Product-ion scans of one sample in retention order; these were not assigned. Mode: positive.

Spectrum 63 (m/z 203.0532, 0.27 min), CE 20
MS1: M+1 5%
<m_z>143.0773 145.0510 127.0454 128.0662 197.8583 142.0592 119.0220 120.0782 127.0392 117.8814 111.0061 126.0819</m_z>
<ab>100.00 83.74 76.76 62.79 62.79 58.15 51.17 48.83 48.83 44.19 41.87 41.87</ab>

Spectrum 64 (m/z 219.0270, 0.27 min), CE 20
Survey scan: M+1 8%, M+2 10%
<m_z>101.0286 187.0949 189.0876 109.0337 121.0653 130.0730 157.0938 157.0733 128.0376 187.0815</m_z>
<ab>100.00 100.00 97.31 72.95 72.95 70.26 64.84 56.74 51.37 48.66</ab>

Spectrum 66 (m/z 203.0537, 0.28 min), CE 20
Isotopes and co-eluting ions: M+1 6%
<m_z>107.0568 120.0775 203.0552 118.0624 145.0163 118.0706 105.0717 115.0551 146.0683 127.0436</m_z>
<ab>100.00 78.71 77.05 72.12 54.10 50.83 49.17 39.36 37.70 32.79</ab>

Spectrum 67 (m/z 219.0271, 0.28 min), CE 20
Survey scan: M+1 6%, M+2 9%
<m_z>157.0861 109.0349 190.0881 189.1023</m_z>
<ab>100.00 76.90 73.10 69.24</ab>

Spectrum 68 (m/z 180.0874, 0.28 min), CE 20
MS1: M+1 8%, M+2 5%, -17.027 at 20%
<m_z>165.1444 137.0976 126.0601 110.0937</m_z>
<ab>100.00 85.21 77.78 66.65</ab>

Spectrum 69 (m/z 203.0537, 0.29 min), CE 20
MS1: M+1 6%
<m_z>120.0887 146.0683 120.0758 148.1133 157.0092 186.1067</m_z>
<ab>100.00 96.97 69.68 69.68 69.68 54.54</ab>

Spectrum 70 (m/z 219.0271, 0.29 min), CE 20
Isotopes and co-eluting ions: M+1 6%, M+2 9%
<m_z>121.0691 145.0635 187.0911</m_z>
<ab>100.00 57.57 54.54</ab>

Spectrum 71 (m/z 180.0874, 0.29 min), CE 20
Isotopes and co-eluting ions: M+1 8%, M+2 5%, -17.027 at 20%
<m_z>128.0489 165.0944 119.0506 101.1021</m_z>
<ab>100.00 53.71 37.30 26.86</ab>

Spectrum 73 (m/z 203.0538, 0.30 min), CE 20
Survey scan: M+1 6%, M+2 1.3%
<m_z>120.0511 103.0550 146.0509 127.0398 143.0729</m_z>
<ab>100.00 90.92 86.38 81.84 81.84</ab>

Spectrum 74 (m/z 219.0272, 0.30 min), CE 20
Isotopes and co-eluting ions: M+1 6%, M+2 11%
<m_z>156.0796 142.0542 219.0300 127.0417 157.0677 121.0265 134.0588</m_z>
<ab>100.00 62.50 54.15 52.10 47.92 41.67 41.67</ab>

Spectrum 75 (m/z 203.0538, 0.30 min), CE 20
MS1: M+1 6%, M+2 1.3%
<m_z>118.0663 116.0573 158.1036 144.0987 191.1273</m_z>
<ab>100.00 70.02 38.33 35.01 30.00</ab>

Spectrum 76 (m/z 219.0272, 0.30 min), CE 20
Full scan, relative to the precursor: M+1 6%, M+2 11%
<m_z>183.1008 130.0653</m_z>
<ab>100.00 66.65</ab>

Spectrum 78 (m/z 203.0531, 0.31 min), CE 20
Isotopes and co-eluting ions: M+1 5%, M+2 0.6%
<m_z>144.0851 146.0981 130.0817 103.0605 146.0607 119.0670</m_z>
<ab>100.00 97.22 66.65 58.35 55.57 50.00</ab>

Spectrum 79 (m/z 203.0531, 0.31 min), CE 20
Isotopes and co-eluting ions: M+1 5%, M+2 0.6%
<m_z>148.0939 121.0624 145.0869 103.0508 119.0554 118.0944 188.0646 121.0985 144.0832</m_z>
<ab>100.00 72.51 64.99 60.01 60.01 50.00 50.00 47.51 45.00</ab>

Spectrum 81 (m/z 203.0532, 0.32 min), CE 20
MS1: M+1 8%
<m_z>118.0637 120.7512 129.0868 143.0760</m_z>
<ab>100.00 30.35 23.60 22.47</ab>

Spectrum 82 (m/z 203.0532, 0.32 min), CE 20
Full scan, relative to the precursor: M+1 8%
<m_z>132.0875 120.0780 118.0700 131.0926 133.0853 130.0629 142.0654 157.0896</m_z>
<ab>100.00 48.27 40.53 23.28 18.97 17.24 17.24 17.24</ab>

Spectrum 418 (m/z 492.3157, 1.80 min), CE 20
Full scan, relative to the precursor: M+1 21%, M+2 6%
<m_z>127.0381 304.1347 109.0298 369.2261 180.9833 286.1511 285.1393 475.3770 197.0758 137.1296 137.1368 157.1085 172.1478 197.0909</m_z>
<ab>100.00 96.97 38.45 25.29 20.43 16.63 13.16 12.82 12.47 12.12 11.78 11.78 11.78 9.70</ab>

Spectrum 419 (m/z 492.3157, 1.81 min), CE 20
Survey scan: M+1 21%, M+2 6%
<m_z>127.0422 285.1398 137.1275 285.1288 109.0291 137.1363 286.1471 298.1348 382.7770 109.0251 155.1450 197.0932 198.0815 128.8820</m_z>
<ab>100.00 89.21 56.59 55.08 39.38 39.26 33.67 17.86 15.82 13.27 12.24 12.24 12.24 11.22</ab>

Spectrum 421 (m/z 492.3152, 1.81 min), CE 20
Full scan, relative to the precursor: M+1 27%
<m_z>127.0368 285.1393 137.1335 197.0846 286.1410 163.0147 215.0916 216.0956 375.1674 457.2882 197.0384 128.0470 290.8806 112.1287</m_z>
<ab>100.00 69.04 50.44 28.32 28.32 23.45 20.35 18.58 18.14 17.26 13.27 12.83 12.83 12.39</ab>

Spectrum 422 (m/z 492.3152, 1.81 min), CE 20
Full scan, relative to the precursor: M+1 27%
<m_z>285.1306 137.1320 155.1428 109.0289 127.0381 127.0498 197.0776 169.9199 111.0447 197.0927 369.2189 112.1177 184.0737 109.0000</m_z>
<ab>100.00 78.17 58.98 53.37 48.68 32.45 22.68 17.44 16.75 16.05 15.00 12.21 10.67 9.77</ab>

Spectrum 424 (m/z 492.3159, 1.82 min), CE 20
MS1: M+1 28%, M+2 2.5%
<m_z>285.1380 137.1366 109.0317 369.2357 127.0417 111.1166 142.0692 127.0331 179.1727 286.1392 155.1400 110.0314 133.0995 311.1475</m_z>
<ab>100.00 88.18 61.47 58.45 53.22 27.59 22.94 18.10 17.92 17.20 13.98 11.83 11.83 11.47</ab>

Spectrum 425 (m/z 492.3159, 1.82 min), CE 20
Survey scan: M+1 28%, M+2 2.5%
<m_z>127.0365 369.2210 109.0279 285.1284 299.1987 137.1366 112.0394 286.1320 131.0702 285.1448 197.0737 457.2893 109.0359 215.0912</m_z>
<ab>100.00 87.11 63.67 49.90 35.30 32.01 29.03 25.42 25.12 22.35 21.24 20.94 11.15 8.07</ab>

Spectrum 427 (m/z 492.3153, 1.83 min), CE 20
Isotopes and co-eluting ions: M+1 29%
<m_z>169.0899 285.1302 109.0338 127.0402 286.1407 137.1384 155.1489 137.1296 457.2798 369.2112 197.0806 128.0399 135.1109 137.1224</m_z>
<ab>100.00 84.08 61.77 60.06 56.30 49.83 41.31 28.71 23.21 16.38 14.56 13.31 13.31 12.99</ab>

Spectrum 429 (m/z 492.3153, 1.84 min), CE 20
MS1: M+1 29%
<m_z>127.0374 285.1380 137.1347 109.0315 127.0437 215.0942 121.0092 285.1120 138.1400 316.2502 137.1452 198.0923 413.3183 370.2313</m_z>
<ab>100.00 93.99 73.88 54.49 39.38 31.42 23.57 21.73 20.96 20.43 18.85 17.29 15.20 14.15</ab>

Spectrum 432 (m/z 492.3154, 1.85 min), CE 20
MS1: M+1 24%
<m_z>285.1359 127.0417 109.0276 111.1146 155.1439 127.0332 111.1217 369.2277 286.1293 215.0866 281.1863 138.1371 287.1490 285.1179</m_z>
<ab>100.00 88.53 58.50 52.49 51.90 47.05 36.62 26.78 24.60 22.96 22.41 21.86 20.78 20.25</ab>

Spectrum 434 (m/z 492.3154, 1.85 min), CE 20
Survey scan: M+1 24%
<m_z>285.1339 109.0271 155.1469 137.1419 369.2426 127.0417 248.1462 133.0765 369.2263 197.0782 368.2779 109.0991 215.0755 456.8011</m_z>
<ab>100.00 29.81 27.49 25.61 22.14 20.72 14.14 12.19 10.06 7.35 6.58 6.39 4.64 4.64</ab>

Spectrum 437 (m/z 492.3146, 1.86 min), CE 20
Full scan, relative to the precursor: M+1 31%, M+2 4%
<m_z>127.0400 137.1304 285.1278 286.1409 126.9721 155.1383 184.0755 239.2285 102.0909 127.0050 219.0557 275.2535 197.0844 226.1382</m_z>
<ab>100.00 54.30 35.96 12.02 9.33 8.70 8.08 7.25 6.42 6.22 6.22 6.22 5.18 4.97</ab>

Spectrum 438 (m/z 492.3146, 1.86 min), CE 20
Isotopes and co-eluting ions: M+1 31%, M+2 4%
<m_z>127.0415 285.1386 109.0255 137.1270 285.1288 457.2957 155.1438 197.0805 107.0912 369.2050 286.1252 281.0682 286.1470 310.1790</m_z>
<ab>100.00 80.13 63.28 34.40 32.35 29.81 28.91 23.85 21.56 14.22 12.84 12.38 12.38 10.55</ab>

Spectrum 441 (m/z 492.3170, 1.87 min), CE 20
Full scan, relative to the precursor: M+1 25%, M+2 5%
<m_z>285.1306 155.1414 184.0795 109.0280 127.0365 215.0889 299.1970 286.1457 109.0146 286.1285 155.1222 177.1544 127.0439 184.0644</m_z>
<ab>100.00 87.94 46.75 36.30 30.71 30.71 25.83 17.44 16.75 16.75 16.05 15.36 14.66 14.66</ab>

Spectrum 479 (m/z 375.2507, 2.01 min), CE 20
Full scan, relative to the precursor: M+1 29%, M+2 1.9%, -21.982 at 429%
<m_z>375.2558 330.1518 121.8488 120.0870 278.0215 241.1962</m_z>
<ab>100.00 42.16 24.10 22.89 22.89 21.69</ab>

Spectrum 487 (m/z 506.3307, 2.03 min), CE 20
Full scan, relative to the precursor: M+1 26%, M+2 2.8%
<m_z>109.0213 299.1531 137.1345 211.9204 300.1575 127.0378 384.2336 127.0461 299.2556 137.1284 110.0357 111.0498 471.2976 281.1769</m_z>
<ab>100.00 48.95 37.18 34.01 29.00 26.59 24.02 22.67 14.95 12.24 9.52 9.06 9.06 8.61</ab>

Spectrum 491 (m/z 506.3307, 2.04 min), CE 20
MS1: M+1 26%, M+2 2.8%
<m_z>137.1367 299.1549 111.0449 299.1334 127.0439 369.2276 138.1422 128.0424 155.1318 315.9785 127.0312 300.1280 138.1180 369.2452</m_z>
<ab>100.00 27.81 23.08 23.00 17.53 14.61 10.23 8.76 7.60 7.60 7.01 7.01 6.72 6.43</ab>

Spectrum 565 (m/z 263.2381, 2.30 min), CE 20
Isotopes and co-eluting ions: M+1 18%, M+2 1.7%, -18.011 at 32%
<m_z>135.1136 133.1033 163.1520 245.2306 109.1020 245.2113 124.1248 176.1473 111.1215 161.1283 161.1470 123.0833 107.0707 122.1074</m_z>
<ab>100.00 59.38 52.78 52.78 48.83 43.55 40.92 39.60 38.26 36.94 34.30 32.98 30.35 30.35</ab>

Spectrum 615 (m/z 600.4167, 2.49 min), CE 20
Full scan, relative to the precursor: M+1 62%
<m_z>159.1202 184.1301 255.1730 143.0814 208.1346 235.1472 171.1161 143.0915 133.1012 157.1036 107.0853 155.0951 222.1525 233.1629</m_z>
<ab>100.00 92.68 77.73 67.87 55.13 52.49 47.14 44.80 44.78 44.48 43.99 43.70 40.48 40.48</ab>

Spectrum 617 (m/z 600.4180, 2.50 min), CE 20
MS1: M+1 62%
<m_z>157.1037 155.0997 197.1378 161.0883 233.1533 145.1013 167.1068 211.1524 107.0848 194.1135 203.1403 171.1178 255.1690 159.0827</m_z>
<ab>100.00 76.27 48.56 46.09 42.75 39.97 39.28 36.72 33.23 32.76 32.76 31.25 31.10 30.44</ab>

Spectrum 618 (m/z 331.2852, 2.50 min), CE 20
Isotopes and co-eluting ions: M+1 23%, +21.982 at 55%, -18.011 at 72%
<m_z>109.1026 313.2691 137.0913 153.1684 121.0920 171.1245 181.1690 107.0859 149.0258 171.0825 131.0872 250.7692 144.0941 107.0540</m_z>
<ab>100.00 78.12 76.42 66.26 59.42 56.05 56.05 49.24 49.24 45.85 40.77 40.77 39.06 35.67</ab>

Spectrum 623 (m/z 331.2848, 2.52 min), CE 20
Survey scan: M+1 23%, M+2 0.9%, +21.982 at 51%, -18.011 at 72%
<m_z>123.1342 173.1937 109.1009 313.2858 175.0909</m_z>
<ab>100.00 78.71 74.46 53.17 51.07</ab>

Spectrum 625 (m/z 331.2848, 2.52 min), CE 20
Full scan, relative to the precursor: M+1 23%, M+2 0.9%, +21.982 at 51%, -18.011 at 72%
<m_z>222.1344 233.1463 110.1061 148.1095 115.0833 109.1078 314.2884 149.0303 167.0420 293.0173</m_z>
<ab>100.00 29.71 24.63 24.63 21.74 20.29 18.84 13.77 13.77 13.77</ab>

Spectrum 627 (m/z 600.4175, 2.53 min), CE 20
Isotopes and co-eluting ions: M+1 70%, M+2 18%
<m_z>121.0994 209.1350 215.1384 145.1039 158.1097 107.0865 161.0927 237.1577 433.3091 133.1022 121.0947 157.1002 419.2950 169.1064</m_z>
<ab>100.00 73.19 62.99 58.98 50.34 49.80 49.58 46.19 45.97 44.48 41.55 38.84 38.72 38.26</ab>

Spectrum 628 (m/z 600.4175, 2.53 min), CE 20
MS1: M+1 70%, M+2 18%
<m_z>217.1501 221.1390 159.1171 223.1467 197.1314 143.0876 215.1366 157.1028 221.1582 260.1593 137.0959 183.1227 144.0857 149.1004</m_z>
<ab>100.00 77.54 44.12 39.38 34.30 33.52 32.74 32.15 29.61 29.03 25.54 24.12 23.88 23.73</ab>

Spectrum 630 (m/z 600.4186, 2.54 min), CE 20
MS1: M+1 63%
<m_z>145.1003 157.1029 169.0994 221.1544 143.0889 181.0972 273.1573 600.4123 236.1425 121.1061 107.0846 255.1750 155.1107 119.0853</m_z>
<ab>100.00 85.21 56.35 50.63 47.78 44.02 39.79 36.99 35.57 34.40 29.96 29.42 28.32 26.68</ab>

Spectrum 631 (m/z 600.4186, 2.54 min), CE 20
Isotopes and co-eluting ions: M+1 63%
<m_z>145.1006 133.0949 220.1478 149.0984 119.0896 255.1707 133.1137 208.1238 133.1052 233.1530 169.1074 346.2045 139.1069 183.1283</m_z>
<ab>100.00 80.62 69.24 67.29 64.36 60.40 59.28 58.98 58.59 50.54 45.78 42.11 41.75 41.19</ab>

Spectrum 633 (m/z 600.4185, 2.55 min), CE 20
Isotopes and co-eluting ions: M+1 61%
<m_z>159.1162 181.0988 123.1227 233.1398 107.0908 157.1033 121.1029 119.0902 171.1211 168.0540 574.8829 129.0900 143.0878 227.1401</m_z>
<ab>100.00 76.03 68.46 61.91 61.33 56.93 52.78 51.37 50.83 42.41 40.55 38.48 37.33 35.47</ab>

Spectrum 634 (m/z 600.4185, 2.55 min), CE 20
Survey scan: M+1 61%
<m_z>145.1077 157.1025 353.2080 146.1004 107.0884 133.1019 201.0688 165.0899 109.1014 209.1284 223.1555 105.0707 167.1078 173.1345</m_z>
<ab>100.00 69.34 41.75 37.77 32.98 30.42 27.66 26.86 25.61 25.61 24.06 23.89 22.69 22.17</ab>

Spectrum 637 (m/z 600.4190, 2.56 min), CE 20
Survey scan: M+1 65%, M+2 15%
<m_z>107.0859 121.1021 157.1048 212.1007 197.1342 133.1035 119.0874 195.1213 255.1783 199.1519 106.0694 159.1184 251.1893 262.1547</m_z>
<ab>100.00 97.85 97.61 89.89 68.12 66.89 61.33 57.62 50.15 44.46 42.46 41.72 38.99 38.50</ab>

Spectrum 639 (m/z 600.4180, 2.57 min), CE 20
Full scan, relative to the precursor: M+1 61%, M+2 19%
<m_z>157.1042 167.1092 193.1048 255.1754 145.1030 171.1151 234.1606 173.1312 199.1501 109.1078 133.1034 175.1140 186.8159 233.1591</m_z>
<ab>100.00 95.85 80.18 78.42 69.82 65.33 58.15 54.44 52.98 48.27 45.04 43.31 42.82 39.11</ab>

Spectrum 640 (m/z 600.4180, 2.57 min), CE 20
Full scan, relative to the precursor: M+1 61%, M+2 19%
<m_z>109.1021 121.1041 233.1566 171.1217 255.1781 157.1045 107.0849 145.1069 213.1682 171.1097 185.1333 119.0850 251.1631 361.2150</m_z>
<ab>100.00 87.26 77.83 75.93 64.89 64.65 62.26 56.98 52.00 48.00 47.46 45.85 44.24 43.77</ab>

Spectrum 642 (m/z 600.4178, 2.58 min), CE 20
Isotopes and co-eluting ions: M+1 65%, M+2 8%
<m_z>188.1330 169.1008 145.1055 199.1038 137.0998 255.1830 107.0919 159.1207 200.1547 208.1196 133.1000 256.1826 157.1023 235.1556</m_z>
<ab>100.00 99.17 55.66 45.83 45.02 41.65 41.55 39.06 38.26 34.08 30.71 28.61 26.54 25.56</ab>

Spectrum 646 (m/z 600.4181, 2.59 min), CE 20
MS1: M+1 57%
<m_z>108.0945 261.1529 143.0895 161.1356 147.0795 159.1228 171.1159 145.1024 121.1058 133.1002 119.0858 195.1175 255.1731 131.0890</m_z>
<ab>100.00 94.14 77.88 67.53 61.08 59.67 51.56 50.39 49.63 48.73 48.68 48.46 47.90 47.61</ab>

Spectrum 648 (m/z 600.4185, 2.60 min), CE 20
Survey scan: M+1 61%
<m_z>185.1353 173.1352 203.1447 457.3139 207.1148 119.0868 167.1078 255.1735 131.0896 109.1046 157.1069 107.0897 199.1492 175.1133</m_z>
<ab>100.00 96.97 96.44 89.36 87.70 85.79 85.79 81.10 76.66 75.15 74.80 70.12 66.50 65.48</ab>

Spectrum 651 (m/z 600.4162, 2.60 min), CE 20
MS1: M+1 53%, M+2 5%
<m_z>171.1189 145.1013 159.1075 255.1817 406.2789 197.1312 105.0684 157.1014 167.1105 237.1630 195.1158 567.3826 155.0900 183.1127</m_z>
<ab>100.00 95.17 76.12 73.10 70.26 66.26 65.48 64.26 60.64 57.81 55.42 53.03 44.58 43.48</ab>

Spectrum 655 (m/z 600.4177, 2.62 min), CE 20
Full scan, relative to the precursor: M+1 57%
<m_z>233.1324 255.1802 237.1379 213.1310 143.0874 156.0910 211.1506 159.1175 222.1401 259.1409 171.1130 177.0934 195.1138 124.0878</m_z>
<ab>100.00 41.50 36.23 35.28 35.23 31.45 29.57 29.35 28.61 27.66 26.42 23.90 22.96 21.70</ab>

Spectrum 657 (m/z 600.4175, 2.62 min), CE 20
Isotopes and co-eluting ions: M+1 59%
<m_z>205.1636 135.1189 209.1369 121.1052 255.1804 159.1182 565.2610 121.0992 237.1563 183.1199 217.1029 259.2045 283.1997 161.0937</m_z>
<ab>100.00 82.91 76.37 71.09 70.85 56.30 51.27 46.97 46.24 41.70 41.21 41.21 41.21 37.18</ab>

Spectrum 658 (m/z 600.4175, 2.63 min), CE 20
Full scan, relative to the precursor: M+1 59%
<m_z>107.0883 133.1039 256.1837 199.1453 237.1659 274.1941 107.0928 270.1913 200.1675 211.1438 255.1931 255.1785 160.1224 175.1174</m_z>
<ab>100.00 62.79 58.50 52.29 47.41 39.94 37.28 35.21 34.25 34.13 31.67 31.32 30.91 30.44</ab>

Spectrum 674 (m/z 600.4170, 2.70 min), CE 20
<m_z>600.4219 157.1054 145.1049 211.1502 159.1201 143.0909 293.2386 161.1382 235.1474 171.1193 107.0881 197.1404 133.1013 225.1676</m_z>
<ab>100.00 49.51 49.29 48.36 32.93 31.37 26.86 22.90 22.53 21.48 21.31 21.31 20.86 20.81</ab>

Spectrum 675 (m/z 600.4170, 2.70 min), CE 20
<m_z>221.1571 157.0981 245.1189 123.0827 197.1328 185.1381 159.1213 157.1076 273.1534 221.1293 119.0891 171.1164 133.1036 255.1757</m_z>
<ab>100.00 81.20 78.52 75.98 67.33 64.36 58.35 56.69 49.78 47.83 47.71 46.26 45.95 45.95</ab>

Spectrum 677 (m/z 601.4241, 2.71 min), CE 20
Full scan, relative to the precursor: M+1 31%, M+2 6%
<m_z>165.0916 157.1081 121.1033 221.1560 145.1022 119.0870 157.0994 183.1208 266.1194 221.1445 133.1044 105.0700 173.1349 147.1148</m_z>
<ab>100.00 60.74 57.71 55.08 50.93 50.15 49.93 45.85 43.58 41.89 41.33 36.21 36.01 33.86</ab>

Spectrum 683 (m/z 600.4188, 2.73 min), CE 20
<m_z>147.1209 145.1015 171.1164 600.4177 159.1161 165.0926 157.1034 173.1369 131.0889 119.0895 183.1166 197.1357 221.1502 107.0890</m_z>
<ab>100.00 80.03 76.46 68.16 66.16 61.77 60.94 58.74 57.71 55.27 53.47 53.47 51.61 47.02</ab>

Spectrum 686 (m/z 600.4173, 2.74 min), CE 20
<m_z>221.1512 221.1590 165.0914 121.0975 157.1037 197.1389 145.0994 145.1076 159.1202 179.1498 107.0874 133.1080 114.8506 105.0742</m_z>
<ab>100.00 45.75 32.23 32.10 29.54 28.10 24.51 24.13 23.83 23.72 23.23 22.96 22.25 22.11</ab>

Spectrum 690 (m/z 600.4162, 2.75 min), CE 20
<m_z>221.1585 209.1391 165.0961 123.0831 159.1160 185.1363 194.1003 157.1004 139.1131 175.1158 197.1426 185.1273 227.1908 223.1506</m_z>
<ab>100.00 84.91 75.34 74.90 72.31 70.65 66.89 62.89 55.52 53.66 51.27 48.10 48.10 47.80</ab>

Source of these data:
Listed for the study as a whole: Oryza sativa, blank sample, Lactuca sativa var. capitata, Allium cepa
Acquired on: Waters Xevo G2 Q-Tof
Sample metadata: tissue: fruit storage parenchyma(fruit flesh); organism: Cucumis sativus
Title: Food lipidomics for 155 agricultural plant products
